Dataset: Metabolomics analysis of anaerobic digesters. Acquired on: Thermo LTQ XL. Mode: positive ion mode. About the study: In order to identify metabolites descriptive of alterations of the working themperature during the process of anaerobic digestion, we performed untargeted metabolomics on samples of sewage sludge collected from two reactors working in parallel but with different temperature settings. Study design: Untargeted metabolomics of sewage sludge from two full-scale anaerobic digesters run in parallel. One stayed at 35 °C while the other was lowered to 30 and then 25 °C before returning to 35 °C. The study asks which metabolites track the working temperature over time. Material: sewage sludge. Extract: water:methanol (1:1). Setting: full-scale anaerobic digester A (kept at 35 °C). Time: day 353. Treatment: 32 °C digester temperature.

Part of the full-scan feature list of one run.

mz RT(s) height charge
79.989 9 8.1e5 -
64.015 9 4.4e5 -
79.989 16 7.2e5 1
79.989 20 6.2e5 1
330.209 25 5.3e5 1
79.989 30 7.1e5 -
79.989 35 5.6e5 -
308.170 38 4.0e5 1
357.311 40 9.4e5 1
404.206 41 7.6e5 1
387.180 41 7.0e5 1
79.989 41 6.2e5 -
258.242 42 2.1e6 1
288.253 48 5.3e5 -
59.060 49 4.1e5 -
272.258 50 4.0e6 1
300.289 50 4.6e5 1
164.110 51 7.7e5 1
258.242 51 4.4e5 -
59.060 52 8.9e5 1
290.268 52 4.4e5 1
164.110 54 6.5e5 -
59.060 56 8.7e5 -
79.989 126 5.2e5 -
137.045 156 4.3e5 -
137.045 161 8.7e5 -
137.045 165 9.2e5 -
137.045 169 1.7e6 -
252.109 173 1.3e6 1
137.045 176 2.1e6 -
137.045 179 2.6e6 -
268.104 183 2.1e6 1
137.045 184 2.8e6 -
137.045 187 2.7e6 -
136.061 199 4.5e5 -
79.989 200 4.6e5 -
136.061 204 4.8e5 -
137.045 208 2.7e6 -
136.061 212 5.5e5 -
79.989 214 4.6e5 -
137.045 219 2.0e6 -
79.989 223 4.4e5 -
136.061 227 5.2e5 1
137.045 228 1.9e6 -
79.989 228 4.9e5 -
136.061 232 4.9e5 -
137.045 234 2.0e6 -
137.045 236 1.9e6 -
79.989 237 5.2e5 -
136.061 241 4.3e5 -
79.989 246 5.4e5 -
269.088 249 5.0e5 -
79.989 253 4.7e5 -
137.045 254 1.6e6 -
137.045 258 1.3e6 -
79.989 258 4.4e5 -
79.989 264 5.0e5 -
137.045 265 1.2e6 -
79.989 266 4.9e5 -
137.045 269 1.1e6 -
79.989 269 5.6e5 -
137.045 273 1.1e6 -
79.989 278 5.0e5 1
79.989 280 5.4e5 -
137.045 283 1.0e6 -
137.045 286 1.0e6 -
79.989 287 5.5e5 1
137.045 290 1.1e6 -
79.989 290 5.9e5 1
137.045 300 7.9e5 -
79.989 300 6.6e5 -
79.989 302 7.2e5 -
274.274 305 2.1e6 1
79.989 307 6.9e5 -
79.989 308 5.8e5 -
79.989 311 7.4e5 -
79.989 315 7.4e5 -
64.015 323 4.1e5 -
79.989 324 9.3e5 1
79.989 327 7.3e5 -
79.989 331 9.7e5 -
64.015 331 5.2e5 -
79.989 334 8.1e5 -
164.110 334 5.0e5 -
112.050 334 4.9e5 -
64.015 335 4.3e5 -
79.989 336 9.6e5 -
59.060 336 4.8e5 -
79.989 340 1.0e6 -
112.050 341 1.1e6 -
286.114 342 2.2e6 1
79.989 342 1.1e6 -
64.015 345 5.6e5 -
112.050 346 1.4e6 -
79.989 346 1.0e6 -
164.110 347 7.5e5 -
79.989 348 1.0e6 -
59.060 348 6.1e5 -
112.050 349 1.6e6 -
79.989 349 9.4e5 -
79.989 351 1.0e6 -
64.015 354 5.2e5 -
164.110 355 9.6e5 -
59.060 355 5.9e5 -
112.050 356 1.6e6 1
228.098 356 7.1e5 1
59.060 357 6.0e5 -
152.056 357 5.9e5 -
59.060 363 6.6e5 -
112.050 364 1.2e6 -
59.060 367 6.0e5 -
112.050 369 8.9e5 -
59.060 373 5.5e5 -
475.325 374 2.5e6 1
453.343 375 2.3e6 1
491.298 375 5.9e5 1
59.060 376 5.0e5 -
59.060 378 5.7e5 -
230.247 378 4.8e5 1
164.110 382 1.1e6 -
59.060 384 6.3e5 -
59.060 386 7.5e5 -
290.269 387 8.1e5 1
274.274 394 1.1e7 1
318.300 405 5.3e5 1
59.060 407 7.4e5 -
244.263 412 1.5e6 1
164.110 412 2.1e6 -
59.060 414 9.1e5 -
59.060 418 9.6e5 -
59.060 421 8.4e5 -
230.247 422 5.4e6 1
59.060 427 8.7e5 -
164.110 431 2.3e6 -
59.060 433 9.3e5 -
164.110 437 2.5e6 -
101.071 437 1.2e6 1
59.060 437 9.9e5 -
679.511 443 3.5e6 1
701.493 443 1.8e6 1
717.467 443 5.1e5 1
359.232 446 3.7e6 2
101.071 451 1.1e6 -
59.060 453 1.1e6 -
164.110 456 3.0e6 -
164.110 460 3.7e6 -
59.060 461 1.4e6 -
79.989 461 4.1e5 -
101.070 462 1.2e6 -
123.091 466 6.7e5 -
79.989 466 4.1e5 -
101.071 467 1.7e6 -
59.060 469 1.6e6 -
101.071 476 1.7e6 -
79.989 476 4.4e5 1
164.110 477 4.7e6 -
59.060 477 1.5e6 -
59.060 478 1.4e6 -
123.091 478 1.4e6 -
123.091 479 1.8e6 -
123.091 482 2.1e6 1
59.060 482 1.4e6 -
101.071 485 1.5e6 -
123.091 487 2.1e6 -
59.060 489 1.6e6 -
79.989 490 4.3e5 -
164.110 493 4.8e6 1
123.091 493 1.6e6 -
79.989 496 4.7e5 -
164.110 498 5.1e6 -
101.071 498 7.9e5 -
59.060 499 1.5e6 -
123.091 500 1.9e6 -
59.060 502 1.6e6 -
123.091 504 1.9e6 -
59.060 505 1.8e6 -
79.989 506 5.4e5 -
123.091 507 1.6e6 -
59.060 511 2.1e6 -
123.091 512 2.0e6 -
59.060 513 2.4e6 -
164.110 515 3.5e6 -
123.091 517 1.4e6 -
59.060 518 2.9e6 -
79.989 518 5.5e5 -
123.091 526 8.2e5 -
59.060 528 2.8e6 -
164.110 530 3.3e6 -
59.060 530 2.8e6 -
79.989 531 5.5e5 -
132.102 532 5.4e5 -
59.060 536 2.9e6 -
79.989 537 7.3e5 -
59.060 539 2.5e6 1
59.060 540 3.2e6 1
132.102 540 4.8e5 -
59.060 542 3.5e6 1
123.091 544 4.4e5 -
59.060 545 3.1e6 -
132.102 545 5.0e5 1
59.060 552 3.0e6 -
79.989 553 7.3e5 -
59.060 554 2.8e6 1
59.060 557 3.0e6 1
164.110 557 2.7e6 -
59.060 558 3.4e6 -
59.060 562 2.5e6 -
59.060 564 2.6e6 -
200.023 564 9.6e5 1
164.110 566 3.1e6 -
59.060 566 2.7e6 -
79.989 569 1.0e6 -
200.023 570 9.4e5 -
59.060 575 1.7e6 -
164.110 577 3.8e6 -
59.060 577 1.9e6 -
79.989 577 1.1e6 -
59.060 579 1.6e6 -
200.023 579 8.9e5 -
79.989 580 8.6e5 -
59.060 581 1.5e6 -
79.989 582 9.5e5 -
59.060 583 1.7e6 -
164.110 587 4.5e6 -
118.086 588 4.7e5 -
164.110 590 4.5e6 -
79.989 592 9.6e5 1
59.060 597 1.3e6 -
59.060 599 1.5e6 -
324.069 599 1.1e6 1
79.989 600 9.9e5 -
176.139 600 5.6e5 1
59.060 600 1.6e6 -
118.086 600 1.5e6 1
164.110 601 7.4e6 1
344.167 601 9.9e5 1
59.060 604 1.4e6 -
622.154 606 4.1e5 1
303.068 607 2.3e7 1
321.097 607 6.7e5 -
322.090 608 6.8e5 1
320.094 609 9.6e6 -
118.086 616 6.3e5 -
59.060 620 1.5e6 -
164.110 621 7.4e6 -
286.114 621 6.2e6 1
118.086 621 7.5e5 -
79.989 623 5.1e5 -
64.015 624 4.8e5 -
164.110 625 7.7e6 1
344.167 625 1.5e6 1
59.060 625 1.2e6 -
79.989 626 5.4e5 -
59.060 627 1.0e6 -
104.992 629 7.9e6 -
64.015 629 4.3e6 -
325.049 629 1.3e6 1
324.069 629 8.6e5 1
308.096 630 4.3e6 1
120.966 630 8.6e5 -
330.078 631 7.5e5 -
347.031 631 4.2e5 1
104.992 631 2.2e7 -
104.992 632 2.6e7 -
64.015 633 8.6e6 -
64.015 635 8.8e6 -
165.013 635 2.5e6 -
186.995 637 2.2e7 -
64.015 637 1.1e7 -
239.106 638 5.4e6 1
261.088 638 4.9e6 1
365.073 638 1.0e6 -
104.992 638 3.8e7 1
165.013 638 3.8e6 -
283.070 638 2.4e6 1
146.018 638 4.3e5 -
104.992 641 4.0e7 -
64.015 641 1.3e7 -
433.005 644 2.0e6 -
187.998 644 8.4e5 -
268.998 644 1.6e7 -
105.995 644 7.1e5 -
515.007 645 8.6e5 1
186.995 647 2.4e7 -
64.015 647 1.2e7 1
351.001 647 4.7e6 -
270.002 647 7.0e5 1
104.992 648 3.8e7 -
104.992 650 3.8e7 -
104.992 656 3.3e7 -
64.015 656 1.0e7 -
64.015 658 1.0e7 -
105.042 659 6.6e5 -
64.015 661 8.1e6 -
104.992 664 2.7e7 -
186.995 664 1.6e7 -
64.015 664 9.2e6 -
165.013 664 2.7e6 -
64.015 665 9.5e6 -
64.015 667 6.6e6 -
120.966 668 8.5e5 -
64.015 669 9.0e6 -
104.992 671 2.4e7 -
64.015 671 8.4e6 -
120.966 671 1.0e6 -
104.992 672 2.2e7 -
165.013 672 2.0e6 -
164.110 673 7.1e5 -
104.992 675 2.2e7 -
64.015 677 8.5e6 -
105.042 677 5.2e5 -
64.015 679 5.6e6 -
104.107 679 1.0e6 -
79.989 681 6.7e5 -
104.992 682 1.5e7 -
64.015 682 6.8e6 -
64.015 683 6.6e6 -
104.992 684 1.6e7 -
186.995 684 8.1e6 -
64.015 685 7.1e6 -
120.966 685 2.2e6 -
79.989 685 8.5e5 -
105.042 685 5.2e5 -
104.107 687 1.7e6 1
104.992 689 1.8e7 -
104.107 690 1.6e6 -
79.989 690 1.4e6 -
59.060 690 5.4e5 -
64.015 691 6.8e6 -
120.966 691 2.4e6 -
60.044 692 4.4e5 -
104.992 693 1.4e7 -
64.015 693 7.4e6 -
120.966 693 2.7e6 1
202.969 693 1.1e6 -
59.060 693 6.2e5 -
164.110 694 1.1e6 -
64.015 696 6.2e6 -
104.107 696 1.4e6 -
284.972 697 6.0e5 -
79.989 698 1.3e6 -
104.992 700 1.1e7 -
104.992 703 1.0e7 -
164.110 703 1.2e6 -
64.015 704 5.9e6 -
79.989 705 1.4e6 -
104.992 705 9.4e6 -
120.966 705 2.7e6 -
164.110 705 1.2e6 -
64.015 706 5.9e6 -
324.069 706 2.0e6 1
202.969 706 1.1e6 -
59.060 706 7.3e5 -
64.015 707 5.1e6 -
104.107 707 8.2e5 -
164.110 708 1.3e6 -
64.015 709 4.7e6 -
59.060 709 7.2e5 -
60.044 709 4.5e5 -
104.992 710 8.3e6 -
79.989 710 1.5e6 1
165.013 710 8.9e5 -
164.110 713 1.5e6 -
186.995 714 3.1e6 -
165.013 714 8.0e5 -
120.966 715 2.6e6 -
64.015 717 5.4e6 -
60.044 717 4.7e5 -
104.992 718 7.4e6 -
59.060 718 8.4e5 -
79.989 719 1.4e6 -
136.940 719 4.1e5 -
120.966 720 2.5e6 -
64.015 722 4.4e6 -
79.989 724 1.3e6 1
60.044 726 5.2e5 -
59.060 727 8.4e5 -
104.992 728 5.5e6 -
64.015 728 4.1e6 -
120.966 728 2.2e6 -
186.995 728 1.7e6 -
164.110 729 1.7e6 -
59.060 729 9.5e5 -
59.060 731 7.7e5 -
64.015 732 3.5e6 -
79.989 733 1.2e6 -
64.015 734 3.7e6 -
120.966 735 1.7e6 -
186.995 735 1.3e6 -
64.015 736 4.3e6 -
60.044 736 5.5e5 -
104.992 737 4.4e6 -
120.966 737 1.8e6 -
64.015 738 2.9e6 -
104.992 739 3.9e6 -
79.989 740 1.1e6 -
104.992 741 3.9e6 1
120.966 742 1.8e6 -
79.989 742 1.1e6 -
64.015 742 3.9e6 -
